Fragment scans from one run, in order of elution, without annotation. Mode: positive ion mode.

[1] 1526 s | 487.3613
(81.018 45)
(90.976 69)
(94.025 55)
(118.063 56)
(145.962 43)
(158.963 71)
(162.122 48)
(165.113 154)
(172.127 43)
(194.116 114)
(216.922 70)
(306.237 47)
(389.299 49)
(487.361 999)

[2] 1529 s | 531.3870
(90.980 48)
(101.071 30)
(158.962 63)
(175.034 31)
(184.114 33)
(188.072 46)
(189.094 41)
(227.951 40)
(259.125 37)
(273.184 48)
(307.222 33)
(488.426 38)
(489.405 38)
(531.387 999)

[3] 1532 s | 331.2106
(129.986 109)
(134.097 72)
(139.075 114)
(158.097 114)
(194.115 83)
(222.119 76)
(223.134 76)
(264.058 79)
(275.154 72)
(285.138 162)
(286.142 137)
(300.161 130)
(315.181 95)
(331.212 999)

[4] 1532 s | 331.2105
(57.068 69)
(96.054 53)
(153.071 83)
(158.098 105)
(159.099 57)
(162.124 79)
(174.127 71)
(187.148 65)
(197.085 63)
(286.146 57)
(289.157 55)
(299.152 53)
(301.168 99)
(331.210 999)

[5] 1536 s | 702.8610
(90.977 694)
(157.081 40)
(158.964 241)
(165.114 41)
(173.120 54)
(226.953 999)
(227.957 73)
(244.207 50)
(294.937 43)
(305.677 54)
(362.934 49)
(700.676 60)

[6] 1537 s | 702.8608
(89.061 58)
(90.977 602)
(158.965 211)
(174.126 43)
(198.129 40)
(226.952 999)
(228.956 56)
(294.938 49)
(348.981 48)
(362.927 108)
(700.677 56)

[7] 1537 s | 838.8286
(81.031 106)
(90.977 999)
(158.963 180)
(226.952 936)
(228.138 68)
(264.234 72)
(294.939 145)
(320.964 59)
(362.927 312)
(411.379 57)
(430.914 303)
(503.446 57)
(690.192 59)
(836.571 60)

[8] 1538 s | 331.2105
(158.095 135)
(171.104 62)
(172.113 55)
(174.129 75)
(194.112 52)
(229.084 52)
(273.109 55)
(273.145 57)
(286.145 45)
(299.155 52)
(300.161 88)
(301.166 68)
(315.189 42)
(331.212 999)

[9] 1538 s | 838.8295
(59.047 69)
(90.977 999)
(91.980 71)
(158.965 306)
(226.953 494)
(269.006 53)
(293.121 46)
(294.942 53)
(350.926 56)
(362.929 313)
(363.932 51)
(430.914 166)
(496.894 57)
(792.711 62)

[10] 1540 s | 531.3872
(90.976 298)
(157.085 66)
(158.104 50)
(185.070 53)
(283.115 58)
(287.120 58)
(317.194 68)
(318.222 79)
(320.237 71)
(378.119 52)
(395.250 59)
(446.378 75)
(447.382 55)
(531.387 999)

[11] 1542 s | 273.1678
(62.929 55)
(86.041 40)
(93.057 57)
(101.070 60)
(130.068 49)
(159.067 37)
(172.075 53)
(237.138 45)
(273.167 999)

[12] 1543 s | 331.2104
(80.952 81)
(119.009 60)
(134.095 72)
(158.103 86)
(161.020 79)
(170.097 81)
(174.131 65)
(185.118 63)
(198.128 65)
(242.096 70)
(261.092 91)
(299.166 67)
(300.163 118)
(331.210 999)

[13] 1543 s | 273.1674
(62.928 137)
(118.089 78)
(166.995 105)
(174.997 127)
(241.087 70)
(255.145 51)
(258.127 92)
(273.168 999)

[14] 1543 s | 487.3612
(69.069 52)
(80.947 92)
(81.018 197)
(90.977 143)
(101.073 51)
(102.073 61)
(150.090 57)
(165.112 172)
(166.118 47)
(175.034 49)
(193.108 62)
(194.117 230)
(210.115 140)
(487.361 999)

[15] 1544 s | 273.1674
(101.071 45)
(121.968 36)
(146.109 83)
(159.069 81)
(172.076 74)
(177.966 52)
(189.049 72)
(205.007 32)
(205.042 95)
(207.047 52)
(258.126 74)
(273.168 999)

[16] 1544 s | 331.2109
(90.982 96)
(139.073 62)
(156.954 69)
(158.096 196)
(165.056 76)
(185.126 85)
(193.160 87)
(194.114 91)
(256.119 91)
(260.131 65)
(275.156 102)
(299.153 231)
(328.158 65)
(331.211 999)

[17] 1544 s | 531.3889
(101.073 91)
(134.098 65)
(158.964 73)
(174.129 73)
(185.064 148)
(191.079 71)
(210.114 75)
(215.102 75)
(222.127 71)
(226.951 160)
(236.142 103)
(348.232 69)
(529.438 91)
(531.388 999)

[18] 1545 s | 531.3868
(90.977 209)
(96.088 60)
(101.073 47)
(129.987 45)
(173.134 56)
(175.133 45)
(189.088 53)
(193.090 46)
(195.102 49)
(282.223 43)
(327.006 52)
(390.312 45)
(513.435 49)
(531.386 999)

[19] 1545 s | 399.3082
(59.061 60)
(80.948 52)
(81.020 196)
(91.053 86)
(94.025 70)
(122.055 113)
(136.073 91)
(143.073 76)
(154.065 91)
(210.111 57)
(286.074 80)
(315.187 55)
(333.254 63)
(399.309 999)

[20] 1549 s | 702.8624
(90.977 576)
(156.956 44)
(158.965 173)
(226.952 999)
(227.955 63)
(292.929 54)
(294.940 64)
(362.928 220)
(679.819 55)
(700.665 82)

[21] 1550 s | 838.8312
(90.978 999)
(91.978 96)
(107.073 96)
(125.057 75)
(158.964 419)
(174.126 133)
(175.131 100)
(184.113 124)
(194.119 88)
(226.953 883)
(294.939 260)
(362.926 561)
(363.933 100)
(430.917 158)

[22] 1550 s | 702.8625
(90.977 498)
(156.955 44)
(158.965 210)
(224.941 43)
(226.952 999)
(227.956 54)
(228.958 63)
(294.941 53)
(362.927 174)
(700.675 82)
(700.806 40)

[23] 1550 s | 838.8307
(90.977 774)
(158.965 265)
(174.129 111)
(226.952 999)
(292.933 77)
(294.936 120)
(362.928 358)
(430.916 204)
(431.921 72)
(498.900 71)
(566.884 68)
(804.582 95)
(836.786 77)
(837.190 89)

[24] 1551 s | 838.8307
(62.983 73)
(71.085 63)
(90.977 999)
(158.964 322)
(162.051 82)
(174.127 85)
(226.953 775)
(294.939 262)
(347.157 72)
(362.927 589)
(430.918 98)
(431.918 127)
(567.031 59)
(633.503 59)

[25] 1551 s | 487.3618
(81.018 219)
(85.996 49)
(90.977 71)
(101.072 61)
(121.090 48)
(149.016 45)
(158.965 70)
(165.114 153)
(173.081 45)
(194.117 139)
(201.146 53)
(216.923 68)
(231.109 44)
(487.361 999)

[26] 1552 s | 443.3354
(69.073 64)
(88.114 48)
(90.977 45)
(172.036 100)
(172.113 97)
(174.129 55)
(175.142 52)
(190.002 61)
(205.135 70)
(224.141 49)
(234.088 49)
(308.131 67)
(316.070 72)
(443.335 999)

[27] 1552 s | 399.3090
(58.073 69)
(59.060 96)
(81.021 116)
(90.976 116)
(94.026 49)
(95.031 53)
(104.057 71)
(108.987 59)
(128.054 62)
(200.098 57)
(231.088 47)
(236.131 47)
(383.701 52)
(399.309 999)

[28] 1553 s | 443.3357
(120.087 47)
(130.159 38)
(143.073 29)
(149.121 35)
(161.117 41)
(174.129 27)
(191.068 46)
(217.088 29)
(226.954 39)
(246.126 56)
(275.111 35)
(289.022 32)
(307.172 36)
(443.334 999)

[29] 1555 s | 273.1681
(62.927 47)
(69.071 79)
(83.048 51)
(122.970 45)
(136.009 59)
(172.078 51)
(200.107 47)
(212.143 70)
(222.128 53)
(226.111 100)
(231.095 51)
(232.123 60)
(258.126 62)
(273.168 999)

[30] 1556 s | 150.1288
(77.037 233)
(78.040 62)
(92.051 179)
(107.073 138)
(108.901 132)
(110.057 80)
(115.054 60)
(120.079 134)
(122.100 76)
(131.960 84)
(134.097 313)
(135.103 353)
(136.106 58)
(150.128 999)

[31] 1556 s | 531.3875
(90.977 140)
(132.083 64)
(172.979 77)
(185.071 68)
(207.137 63)
(226.954 122)
(238.157 136)
(259.128 64)
(334.255 81)
(350.279 68)
(463.189 77)
(529.451 73)
(529.547 72)
(531.385 999)

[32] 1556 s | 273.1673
(101.070 63)
(130.063 65)
(172.075 126)
(228.124 46)
(231.095 57)
(257.118 48)
(273.167 999)

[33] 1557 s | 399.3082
(67.003 55)
(81.018 234)
(90.978 60)
(94.026 69)
(95.031 58)
(148.114 52)
(165.111 97)
(175.032 54)
(194.114 60)
(204.083 51)
(273.109 57)
(283.142 49)
(369.854 51)
(399.308 999)

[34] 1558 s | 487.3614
(90.978 67)
(94.026 47)
(122.056 46)
(141.168 72)
(145.996 59)
(158.965 58)
(162.050 42)
(165.113 188)
(194.114 148)
(226.952 73)
(283.234 46)
(319.134 42)
(386.200 51)
(487.361 999)

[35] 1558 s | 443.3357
(115.085 51)
(117.090 48)
(118.067 50)
(121.090 50)
(135.001 54)
(158.099 61)
(160.112 58)
(170.963 62)
(214.073 54)
(247.130 54)
(263.172 53)
(302.188 50)
(441.353 53)
(443.335 999)

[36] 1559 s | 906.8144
(57.039 89)
(90.977 999)
(132.082 171)
(134.095 89)
(158.964 522)
(200.092 92)
(226.951 754)
(294.939 104)
(362.927 512)
(430.916 386)
(445.315 99)
(498.906 111)
(875.704 84)
(904.712 94)

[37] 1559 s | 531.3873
(59.060 70)
(90.976 77)
(101.070 91)
(146.091 72)
(157.089 72)
(158.967 95)
(191.031 79)
(208.131 72)
(222.126 72)
(236.140 66)
(259.052 75)
(262.128 75)
(529.554 70)
(531.388 999)

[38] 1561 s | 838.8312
(90.977 788)
(156.960 67)
(158.964 381)
(226.952 999)
(227.954 80)
(228.955 89)
(292.932 62)
(294.940 249)
(296.999 60)
(362.931 136)
(387.191 84)
(430.916 212)
(566.881 77)
(836.799 91)

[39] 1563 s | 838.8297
(90.977 999)
(158.964 257)
(159.967 59)
(184.985 58)
(216.082 56)
(226.953 995)
(294.941 203)
(362.929 453)
(430.915 229)
(431.916 55)
(498.902 65)
(500.900 56)
(628.582 56)
(836.582 62)

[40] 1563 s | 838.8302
(90.977 701)
(117.059 50)
(118.065 50)
(129.989 50)
(158.965 185)
(162.051 80)
(174.131 53)
(226.952 999)
(294.939 92)
(362.926 380)
(430.916 273)
(537.362 85)
(836.562 60)
(836.652 51)

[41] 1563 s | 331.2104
(98.098 64)
(118.068 70)
(135.082 77)
(162.978 70)
(171.105 101)
(172.109 85)
(173.114 89)
(195.100 75)
(214.007 87)
(238.159 87)
(286.138 70)
(300.164 81)
(301.170 89)
(331.210 999)

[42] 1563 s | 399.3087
(60.061 90)
(81.017 147)
(94.024 96)
(101.071 90)
(108.041 65)
(150.088 125)
(158.963 127)
(165.110 72)
(189.105 76)
(193.105 94)
(194.117 88)
(303.183 65)
(311.296 70)
(399.308 999)

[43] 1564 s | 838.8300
(67.016 42)
(90.977 999)
(158.964 93)
(162.053 40)
(226.953 540)
(294.937 64)
(362.927 222)
(430.915 175)

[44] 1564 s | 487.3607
(84.964 46)
(90.977 97)
(95.029 49)
(144.931 50)
(150.090 41)
(156.142 45)
(165.112 78)
(187.084 57)
(193.111 52)
(194.115 185)
(217.003 61)
(278.067 46)
(485.354 64)
(487.361 999)

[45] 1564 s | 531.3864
(83.008 43)
(83.086 34)
(90.977 52)
(101.070 36)
(127.040 46)
(144.078 37)
(158.096 38)
(174.127 42)
(195.103 35)
(203.082 35)
(226.951 38)
(446.269 37)
(529.453 41)
(531.389 999)

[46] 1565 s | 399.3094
(81.018 158)
(108.082 62)
(109.050 62)
(164.105 39)
(188.110 71)
(198.128 54)
(226.963 39)
(263.051 59)
(290.171 47)
(311.292 56)
(314.192 61)
(348.756 71)
(355.210 40)
(399.308 999)

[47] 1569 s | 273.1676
(69.016 71)
(76.027 103)
(84.051 93)
(93.058 93)
(101.071 59)
(102.128 81)
(121.970 64)
(134.017 81)
(160.086 66)
(172.076 91)
(193.127 111)
(204.044 62)
(231.102 98)
(273.169 999)

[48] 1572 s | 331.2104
(77.004 79)
(90.976 56)
(103.017 49)
(127.113 66)
(158.094 145)
(172.075 52)
(184.113 61)
(190.067 54)
(223.138 59)
(269.107 52)
(285.136 67)
(299.161 54)
(302.169 52)
(331.211 999)

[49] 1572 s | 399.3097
(81.018 289)
(87.053 96)
(90.975 108)
(94.025 81)
(108.043 71)
(136.077 83)
(154.069 85)
(165.112 65)
(198.129 65)
(210.112 71)
(211.057 65)
(224.938 63)
(245.115 73)
(399.310 999)

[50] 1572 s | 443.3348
(86.095 49)
(102.075 43)
(113.072 45)
(148.115 79)
(158.964 33)
(172.036 58)
(174.126 57)
(226.949 34)
(268.118 45)
(309.062 34)
(345.192 45)
(386.266 34)
(420.289 46)
(443.335 999)

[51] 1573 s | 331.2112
(83.084 85)
(134.097 83)
(142.066 130)
(157.087 92)
(175.130 74)
(185.117 74)
(198.128 70)
(202.076 74)
(243.038 83)
(263.160 85)
(299.151 72)
(300.159 79)
(301.166 79)
(331.212 999)

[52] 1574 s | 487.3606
(80.947 60)
(90.977 158)
(94.026 75)
(158.965 75)
(165.113 134)
(170.128 55)
(193.109 63)
(194.117 127)
(205.085 77)
(210.109 102)
(216.917 63)
(284.988 68)
(337.171 63)
(487.363 999)

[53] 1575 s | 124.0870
(64.927 141)
(66.044 133)
(69.045 173)
(83.059 170)
(90.934 94)
(95.069 87)
(106.068 206)
(124.088 999)

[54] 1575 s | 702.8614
(90.977 403)
(158.964 87)
(212.143 44)
(226.952 999)
(294.936 44)
(362.927 86)
(700.672 44)

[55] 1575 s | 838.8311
(58.073 63)
(90.977 999)
(155.184 73)
(158.967 120)
(200.118 104)
(226.952 879)
(292.938 71)
(347.161 82)
(362.928 324)
(430.910 339)
(467.556 62)
(498.896 134)
(638.547 65)
(679.602 65)

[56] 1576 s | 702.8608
(90.977 742)
(156.953 43)
(158.964 214)
(226.953 999)
(227.956 83)
(294.939 89)
(362.928 112)
(700.671 64)

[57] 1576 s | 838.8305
(53.000 46)
(71.085 90)
(90.978 410)
(157.091 60)
(158.967 106)
(172.114 60)
(174.129 63)
(226.952 999)
(265.963 46)
(294.940 69)
(362.926 304)
(430.914 225)
(498.907 59)
(828.985 50)

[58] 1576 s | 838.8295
(77.007 69)
(90.977 999)
(98.097 75)
(99.082 53)
(134.094 68)
(158.964 274)
(190.082 53)
(226.952 581)
(294.941 104)
(327.116 53)
(362.926 336)
(387.191 116)
(392.941 51)
(430.915 228)

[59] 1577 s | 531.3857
(90.976 48)
(91.982 51)
(132.081 65)
(158.965 80)
(214.159 48)
(236.147 52)
(253.178 80)
(255.017 51)
(307.153 48)
(328.999 66)
(329.158 62)
(390.310 52)
(529.464 67)
(531.387 999)

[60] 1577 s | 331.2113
(91.055 65)
(116.054 73)
(134.099 95)
(149.099 54)
(156.082 46)
(157.086 63)
(158.093 54)
(159.104 63)
(285.139 106)
(287.151 46)
(299.153 133)
(300.158 71)
(302.172 89)
(331.211 999)

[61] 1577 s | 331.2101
(90.978 61)
(98.987 74)
(124.087 55)
(128.955 74)
(158.101 90)
(194.115 63)
(198.132 71)
(219.102 53)
(222.130 58)
(286.143 55)
(299.157 95)
(300.160 55)
(315.183 59)
(331.211 999)

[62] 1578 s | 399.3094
(59.061 72)
(81.017 307)
(83.052 54)
(90.985 61)
(134.095 50)
(150.090 51)
(151.093 61)
(157.104 74)
(176.029 56)
(191.067 46)
(217.164 59)
(244.111 48)
(369.839 72)
(399.310 999)

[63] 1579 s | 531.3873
(90.976 92)
(97.101 40)
(158.963 60)
(191.007 51)
(191.029 64)
(198.127 38)
(211.123 39)
(236.145 33)
(250.158 38)
(262.164 38)
(280.114 38)
(334.255 53)
(529.450 42)
(531.385 999)

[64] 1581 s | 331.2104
(111.006 54)
(121.103 75)
(123.117 54)
(134.097 71)
(144.080 73)
(158.097 111)
(194.113 95)
(195.103 75)
(245.117 57)
(275.177 71)
(286.146 117)
(300.157 59)
(315.189 77)
(331.211 999)

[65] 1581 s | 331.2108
(124.083 75)
(153.090 72)
(156.080 75)
(158.098 118)
(159.099 64)
(170.099 72)
(171.104 89)
(172.112 78)
(195.054 102)
(208.111 110)
(212.070 91)
(286.143 62)
(315.195 91)
(331.212 999)

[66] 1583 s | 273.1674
(62.928 54)
(131.073 72)
(143.045 50)
(160.072 78)
(199.139 72)
(201.097 40)
(239.136 78)
(273.168 999)

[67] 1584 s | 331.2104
(129.058 50)
(134.097 74)
(157.088 77)
(158.106 45)
(171.102 44)
(194.117 107)
(218.097 45)
(258.128 47)
(259.123 68)
(261.153 51)
(299.153 97)
(300.153 47)
(315.184 134)
(331.209 999)

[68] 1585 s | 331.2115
(46.065 103)
(109.100 70)
(132.987 77)
(144.080 94)
(158.098 176)
(184.112 61)
(194.119 112)
(208.111 64)
(215.115 105)
(222.128 64)
(240.270 88)
(258.125 66)
(259.128 64)
(331.211 999)

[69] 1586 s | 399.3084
(81.019 163)
(90.976 69)
(94.024 69)
(108.043 74)
(134.098 118)
(137.104 85)
(158.098 109)
(194.118 71)
(198.129 138)
(207.126 71)
(210.111 107)
(265.146 82)
(327.188 82)
(399.308 999)

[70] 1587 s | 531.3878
(90.978 117)
(177.061 59)
(191.086 58)
(207.077 62)
(226.952 97)
(247.130 66)
(254.187 52)
(296.242 54)
(362.283 51)
(390.308 54)
(474.403 54)
(502.434 54)
(529.462 52)
(531.388 999)

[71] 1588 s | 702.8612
(89.065 46)
(90.977 422)
(156.953 52)
(158.965 108)
(226.952 999)
(227.956 47)
(362.928 93)
(700.676 50)

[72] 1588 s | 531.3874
(90.977 95)
(120.081 66)
(144.080 55)
(157.091 88)
(174.126 73)
(196.112 66)
(214.147 58)
(264.181 101)
(328.009 60)
(388.307 60)
(489.319 63)
(501.819 58)
(529.456 91)
(531.388 999)

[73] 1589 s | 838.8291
(90.978 687)
(97.035 51)
(144.078 54)
(158.964 265)
(162.058 51)
(174.127 66)
(204.083 48)
(226.952 999)
(227.954 118)
(232.092 50)
(294.937 141)
(362.926 341)
(430.912 176)
(445.297 67)

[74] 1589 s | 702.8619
(89.061 46)
(90.977 604)
(158.965 112)
(226.952 999)
(362.927 74)
(430.916 52)
(700.674 43)

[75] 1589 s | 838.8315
(90.977 999)
(101.069 57)
(158.096 61)
(158.965 229)
(226.952 830)
(268.988 66)
(294.940 234)
(362.928 273)
(379.736 68)
(430.915 366)
(498.901 116)
(566.885 62)
(836.242 70)
(836.784 73)

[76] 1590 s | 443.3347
(119.000 61)
(147.105 50)
(172.034 61)
(174.109 61)
(187.097 53)
(189.057 80)
(261.143 67)
(330.220 44)
(356.333 53)
(411.267 50)
(416.384 50)
(421.762 56)
(435.388 52)
(443.334 999)

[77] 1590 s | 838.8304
(84.080 49)
(90.977 694)
(156.955 103)
(157.107 51)
(158.096 63)
(158.964 257)
(162.053 88)
(173.119 49)
(174.132 59)
(226.952 999)
(252.092 53)
(294.939 192)
(362.928 304)
(430.917 240)

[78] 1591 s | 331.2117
(81.069 68)
(119.084 60)
(134.096 142)
(158.098 144)
(171.107 59)
(204.173 84)
(213.029 94)
(223.138 62)
(265.106 59)
(285.139 94)
(299.155 90)
(301.172 76)
(302.172 66)
(331.210 999)

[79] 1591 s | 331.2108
(91.055 62)
(143.072 60)
(155.074 64)
(157.085 66)
(159.101 60)
(171.105 104)
(195.105 58)
(196.113 80)
(258.125 62)
(286.158 56)
(288.137 56)
(301.168 112)
(312.223 64)
(331.211 999)

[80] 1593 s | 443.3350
(59.059 77)
(60.043 62)
(65.037 74)
(85.100 55)
(90.980 83)
(107.073 62)
(114.091 69)
(116.052 65)
(116.108 60)
(170.054 60)
(189.100 60)
(201.070 56)
(309.136 77)
(443.335 999)

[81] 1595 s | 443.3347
(74.097 40)
(90.882 48)
(90.976 54)
(101.071 51)
(172.036 44)
(174.125 42)
(226.949 42)
(240.181 58)
(309.032 62)
(329.096 42)
(339.055 42)
(421.777 45)
(441.415 42)
(443.333 999)

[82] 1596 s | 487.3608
(81.018 195)
(81.069 58)
(90.976 58)
(95.086 57)
(150.088 76)
(165.110 47)
(193.110 50)
(194.116 117)
(210.110 51)
(217.045 62)
(226.954 125)
(261.150 46)
(287.258 45)
(487.361 999)

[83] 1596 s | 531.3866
(62.985 34)
(143.072 38)
(158.964 37)
(174.127 38)
(189.100 42)
(208.113 37)
(226.953 42)
(229.136 36)
(262.162 37)
(304.204 35)
(339.292 42)
(362.934 36)
(503.333 47)
(531.388 999)

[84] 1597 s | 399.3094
(60.043 63)
(81.018 303)
(90.974 97)
(101.074 59)
(102.130 72)
(108.043 69)
(128.952 84)
(150.091 66)
(165.112 141)
(176.136 63)
(182.100 75)
(194.117 81)
(263.162 52)
(399.309 999)

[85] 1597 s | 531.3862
(86.097 50)
(90.977 138)
(123.041 69)
(134.097 51)
(159.105 74)
(159.118 71)
(185.070 60)
(191.081 56)
(193.047 82)
(226.950 58)
(234.126 58)
(277.067 55)
(377.300 56)
(531.386 999)

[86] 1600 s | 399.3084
(81.020 133)
(94.026 83)
(101.072 96)
(109.050 96)
(123.067 68)
(146.101 62)
(150.091 130)
(156.955 67)
(165.110 80)
(175.127 72)
(198.125 96)
(210.112 83)
(214.083 81)
(399.308 999)

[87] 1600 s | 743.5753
(90.977 102)
(133.102 60)
(156.136 53)
(179.002 52)
(184.110 47)
(186.129 74)
(187.977 47)
(226.952 109)
(265.961 176)
(270.981 49)
(488.356 54)
(710.043 61)
(741.705 63)
(743.575 999)

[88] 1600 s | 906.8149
(90.977 999)
(158.966 63)
(175.132 44)
(226.951 621)
(227.959 75)
(294.938 55)
(362.928 226)
(430.071 47)
(430.914 242)
(446.977 55)
(670.137 46)
(705.435 59)
(719.507 47)
(877.796 44)

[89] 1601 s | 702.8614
(90.976 426)
(158.963 149)
(174.128 68)
(226.952 999)
(228.957 53)
(294.939 83)
(362.927 72)
(700.674 47)

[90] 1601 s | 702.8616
(90.978 446)
(158.966 142)
(226.952 999)
(362.927 52)
(700.670 68)

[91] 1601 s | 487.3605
(81.016 112)
(136.071 63)
(158.963 81)
(165.113 139)
(176.064 68)
(178.065 68)
(194.115 287)
(209.104 70)
(216.924 63)
(218.084 68)
(218.189 63)
(226.952 149)
(457.368 78)
(487.362 999)

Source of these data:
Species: Pseudomonas aeruginosa
MS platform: timsTOF Pro
Study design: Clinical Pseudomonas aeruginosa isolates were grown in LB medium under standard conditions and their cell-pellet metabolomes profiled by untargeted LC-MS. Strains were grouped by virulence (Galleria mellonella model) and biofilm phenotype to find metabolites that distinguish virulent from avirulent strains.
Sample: strain: isolate MHH17546; medium: LB medium; time: grown to OD600 about 2; method: reversed-phase C18 LC-MS, ESI positive, timsTOF Pro; material: bacterial cell pellet; extract: methanol
Title: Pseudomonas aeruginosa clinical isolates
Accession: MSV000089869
